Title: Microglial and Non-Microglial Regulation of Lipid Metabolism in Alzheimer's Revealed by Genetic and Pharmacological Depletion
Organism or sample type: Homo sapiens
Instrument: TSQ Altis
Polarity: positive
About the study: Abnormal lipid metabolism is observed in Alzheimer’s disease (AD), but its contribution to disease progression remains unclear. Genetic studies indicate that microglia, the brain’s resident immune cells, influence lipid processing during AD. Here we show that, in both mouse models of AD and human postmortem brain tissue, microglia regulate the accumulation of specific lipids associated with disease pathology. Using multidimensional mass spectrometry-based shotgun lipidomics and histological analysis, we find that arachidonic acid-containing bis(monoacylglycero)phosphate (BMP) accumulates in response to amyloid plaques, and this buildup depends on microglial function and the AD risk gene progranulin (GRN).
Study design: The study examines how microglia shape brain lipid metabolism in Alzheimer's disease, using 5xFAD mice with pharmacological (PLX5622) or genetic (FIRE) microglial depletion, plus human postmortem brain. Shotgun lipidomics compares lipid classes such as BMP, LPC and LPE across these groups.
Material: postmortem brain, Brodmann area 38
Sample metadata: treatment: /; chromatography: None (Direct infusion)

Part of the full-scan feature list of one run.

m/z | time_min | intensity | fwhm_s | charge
687.0 | 5.97 | 3.0e5 | 30 | -
773.6 | 5.99 | 7.3e5 | 12 | -
858.6 | 5.99 | 3.7e5 | 12 | -
878.5 | 5.99 | 3.6e5 | 39 | -
673.4 | 5.99 | 3.4e5 | 14 | -
956.0 | 5.99 | 3.3e5 | 12 | 1
876.2 | 5.99 | 3.1e5 | 8 | -
745.2 | 5.99 | 3.0e5 | 21 | -
874.2 | 6.00 | 5.0e5 | 6 | -
714.0 | 6.00 | 3.8e5 | 21 | -
640.0 | 6.00 | 3.0e5 | 10 | -
689.1 | 6.01 | 4.3e5 | 51 | -
609.3 | 6.01 | 4.2e5 | 40 | -
702.6 | 6.01 | 4.1e5 | 18 | -
659.5 | 6.01 | 3.3e5 | 30 | -
662.6 | 6.01 | 3.0e5 | 26 | -
705.2 | 6.03 | 3.4e5 | 6 | -
649.0 | 6.03 | 3.4e5 | 8 | -
690.8 | 6.03 | 3.3e5 | 16 | -
674.4 | 6.04 | 5.4e5 | 27 | -
675.6 | 6.04 | 4.0e5 | 26 | -
650.1 | 6.04 | 3.6e5 | 27 | -
746.3 | 6.04 | 3.4e5 | 23 | -
601.5 | 6.05 | 6.9e5 | 4 | -
625.6 | 6.05 | 4.1e5 | 21 | -
635.5 | 6.05 | 3.8e5 | 29 | -
699.4 | 6.05 | 3.8e5 | 9 | -
897.0 | 6.07 | 4.5e5 | 11 | -
913.5 | 6.08 | 6.6e5 | 18 | -
722.2 | 6.08 | 4.8e5 | 24 | -
909.6 | 6.08 | 3.5e5 | 27 | 1
600.8 | 6.08 | 3.2e5 | 8 | -
653.9 | 6.08 | 3.0e5 | 6 | -
910.1 | 6.08 | 3.0e5 | 18 | 1
714.4 | 6.09 | 5.3e5 | 11 | -
923.2 | 6.09 | 4.2e5 | 14 | -
616.9 | 6.09 | 4.0e5 | 25 | -
678.1 | 6.09 | 3.3e5 | 47 | -
861.3 | 6.09 | 3.1e5 | 11 | -
858.6 | 6.11 | 5.7e5 | 17 | -
972.2 | 6.11 | 4.2e5 | 4 | -
854.6 | 6.12 | 9.8e5 | 4 | -
856.5 | 6.12 | 3.6e5 | 42 | -
613.2 | 6.12 | 3.5e5 | 38 | -
626.0 | 6.12 | 3.4e5 | 6 | -
686.7 | 6.12 | 3.4e5 | 14 | -
705.1 | 6.12 | 3.3e5 | 5 | -
878.2 | 6.12 | 3.2e5 | 11 | -
721.5 | 6.12 | 3.1e5 | 49 | -
641.4 | 6.13 | 6.4e5 | 4 | -
708.6 | 6.13 | 5.2e5 | 40 | -
640.4 | 6.13 | 5.1e5 | 12 | -
823.6 | 6.13 | 4.1e5 | 83 | -
644.7 | 6.13 | 3.6e5 | 19 | -
879.6 | 6.13 | 3.6e5 | 75 | -
857.3 | 6.13 | 3.1e5 | 14 | -
709.5 | 6.15 | 5.4e5 | 22 | -
921.7 | 6.15 | 4.5e5 | 26 | -
685.5 | 6.15 | 3.8e5 | 25 | -
961.7 | 6.15 | 3.1e5 | 22 | -
984.8 | 6.16 | 3.9e5 | 11 | -
605.2 | 6.16 | 3.7e5 | 31 | -
629.9 | 6.16 | 3.4e5 | 10 | -
716.1 | 6.16 | 3.4e5 | 5 | -
647.6 | 6.16 | 3.2e5 | 8 | -
624.6 | 6.17 | 4.6e5 | 7 | -
683.6 | 6.17 | 3.8e5 | 6 | -
656.8 | 6.17 | 3.4e5 | 15 | -
870.3 | 6.17 | 3.0e5 | 36 | -
626.6 | 6.19 | 4.6e5 | 23 | -
705.6 | 6.19 | 4.5e5 | 57 | -
610.4 | 6.19 | 3.2e5 | 14 | -
701.5 | 6.19 | 3.2e5 | 35 | -
664.3 | 6.19 | 3.2e5 | 29 | -
640.8 | 6.19 | 3.0e5 | 7 | -
843.8 | 6.19 | 3.0e5 | 7 | -
846.6 | 6.20 | 5.0e5 | 67 | -
659.9 | 6.20 | 4.1e5 | 29 | -
704.5 | 6.20 | 4.0e5 | 15 | -
627.5 | 6.20 | 3.8e5 | 8 | -
772.8 | 6.20 | 3.3e5 | 9 | -
667.0 | 6.20 | 3.2e5 | 13 | -
660.9 | 6.20 | 3.1e5 | 13 | -
633.3 | 6.20 | 3.0e5 | 6 | -
852.8 | 6.21 | 4.0e5 | 11 | -
731.3 | 6.21 | 3.7e5 | 10 | -
905.7 | 6.21 | 3.2e5 | 29 | -
703.6 | 6.23 | 3.3e5 | 22 | -
622.7 | 6.23 | 3.0e5 | 22 | -
659.2 | 6.24 | 3.7e5 | 35 | -
885.6 | 6.24 | 3.6e5 | 78 | -
673.2 | 6.24 | 3.5e5 | 13 | -
649.3 | 6.24 | 3.5e5 | 9 | -
618.9 | 6.24 | 3.4e5 | 333 | -
601.6 | 6.24 | 3.3e5 | 4 | -
632.2 | 6.24 | 3.2e5 | 8 | -
621.7 | 6.24 | 3.0e5 | 6 | -
805.2 | 6.25 | 4.3e5 | 4 | -
660.5 | 6.25 | 4.2e5 | 55 | -
663.5 | 6.25 | 3.9e5 | 31 | -
699.4 | 6.25 | 3.9e5 | 32 | -
951.7 | 6.25 | 3.4e5 | 6 | -
602.4 | 6.25 | 3.0e5 | 28 | -
700.3 | 6.27 | 3.8e5 | 9 | -
644.6 | 6.27 | 3.8e5 | 5 | -
898.8 | 6.27 | 3.5e5 | 8 | -
901.5 | 6.27 | 3.3e5 | 11 | -
928.4 | 6.27 | 3.0e5 | 24 | -
637.4 | 6.28 | 5.5e5 | 20 | -
650.5 | 6.28 | 3.6e5 | 14 | -
611.5 | 6.28 | 3.4e5 | 5 | -
997.3 | 6.28 | 3.2e5 | 17 | -
636.7 | 6.28 | 3.2e5 | 6 | -
864.6 | 6.29 | 5.3e5 | 42 | 1
722.1 | 6.29 | 5.0e5 | 14 | -
670.1 | 6.29 | 4.8e5 | 8 | -
824.1 | 6.29 | 3.5e5 | 5 | -
637.1 | 6.29 | 3.5e5 | 6 | -
618.1 | 6.29 | 3.1e5 | 33 | -
868.4 | 6.31 | 3.1e5 | 40 | -
676.9 | 6.32 | 3.6e5 | 26 | -
751.1 | 6.32 | 3.4e5 | 10 | -
961.6 | 6.32 | 3.3e5 | 18 | -
658.7 | 6.32 | 3.2e5 | 16 | -
707.1 | 6.33 | 3.7e5 | 21 | -
718.5 | 6.35 | 4.0e5 | 78 | -
910.5 | 6.35 | 3.3e5 | 15 | -
653.9 | 6.35 | 3.2e5 | 10 | -
864.3 | 6.35 | 3.1e5 | 9 | -
626.0 | 6.35 | 3.0e5 | 14 | -
667.3 | 6.36 | 6.7e5 | 4 | -
665.4 | 6.36 | 5.7e5 | 6 | -
665.0 | 6.36 | 4.6e5 | 36 | -
629.7 | 6.36 | 4.4e5 | 4 | -
830.0 | 6.36 | 3.5e5 | 8 | -
623.2 | 6.36 | 3.4e5 | 12 | -
708.3 | 6.37 | 4.9e5 | 6 | -
699.0 | 6.37 | 4.1e5 | 12 | -
897.9 | 6.37 | 3.6e5 | 17 | -
890.0 | 6.37 | 3.0e5 | 7 | -
909.8 | 6.37 | 3.0e5 | 7 | -
651.5 | 6.39 | 1.1e6 | 2 | -
642.3 | 6.39 | 3.6e5 | 10 | -
825.3 | 6.39 | 3.1e5 | 6 | -
631.3 | 6.40 | 5.0e5 | 13 | -
691.0 | 6.40 | 4.4e5 | 14 | -
655.2 | 6.40 | 4.3e5 | 59 | -
709.5 | 6.40 | 4.1e5 | 18 | -
676.5 | 6.40 | 4.0e5 | 28 | -
640.2 | 6.40 | 3.9e5 | 11 | -
616.9 | 6.40 | 3.5e5 | 8 | -
699.8 | 6.40 | 3.3e5 | 7 | -
901.0 | 6.40 | 3.2e5 | 9 | -
615.0 | 6.41 | 4.4e5 | 6 | -
727.9 | 6.41 | 3.3e5 | 17 | -
649.5 | 6.41 | 3.3e5 | 21 | -
642.8 | 6.41 | 3.2e5 | 31 | -
613.2 | 6.41 | 3.2e5 | 13 | -
748.4 | 6.43 | 5.1e5 | 47 | -
661.9 | 6.43 | 3.7e5 | 5 | -
731.0 | 6.43 | 3.6e5 | 4 | -
617.5 | 6.43 | 3.3e5 | 33 | -
877.8 | 6.43 | 3.1e5 | 8 | -
827.0 | 6.43 | 3.0e5 | 6 | -
924.6 | 6.44 | 5.7e5 | 12 | -
731.6 | 6.44 | 3.5e5 | 42 | -
754.1 | 6.45 | 8.6e5 | 10 | -
609.5 | 6.45 | 3.4e5 | 3 | -
871.5 | 6.45 | 3.1e5 | 32 | -
914.4 | 6.45 | 3.0e5 | 7 | -
641.9 | 6.45 | 3.0e5 | 15 | -
747.4 | 6.47 | 5.7e5 | 31 | -
638.9 | 6.47 | 5.0e5 | 17 | -
620.8 | 6.47 | 4.1e5 | 14 | -
690.6 | 6.48 | 3.1e5 | 19 | -
857.6 | 6.49 | 4.3e5 | 23 | -
704.3 | 6.49 | 3.3e5 | 17 | -
915.2 | 6.49 | 3.1e5 | 14 | 1
913.8 | 6.51 | 9.0e5 | 10 | -
611.8 | 6.51 | 4.4e5 | 15 | -
710.2 | 6.51 | 3.6e5 | 6 | -
733.7 | 6.52 | 4.4e5 | 16 | -
629.4 | 6.52 | 4.3e5 | 10 | -
720.5 | 6.52 | 3.0e5 | 17 | -
674.8 | 6.53 | 3.4e5 | 8 | -
676.8 | 6.53 | 3.3e5 | 6 | -
749.2 | 6.55 | 5.0e5 | 41 | -
892.7 | 6.55 | 4.1e5 | 10 | -
747.9 | 6.55 | 4.0e5 | 13 | -
829.3 | 6.55 | 3.7e5 | 8 | -
891.4 | 6.55 | 3.2e5 | 26 | -
943.5 | 6.55 | 3.2e5 | 6 | -
730.0 | 6.56 | 6.4e5 | 10 | -
616.4 | 6.56 | 3.5e5 | 37 | -
630.8 | 6.57 | 3.8e5 | 24 | -
608.1 | 6.57 | 3.2e5 | 18 | -
750.8 | 6.59 | 6.9e5 | 6 | -
651.6 | 6.59 | 5.3e5 | 4 | -
708.2 | 6.59 | 4.1e5 | 7 | -
860.2 | 6.59 | 3.1e5 | 9 | -
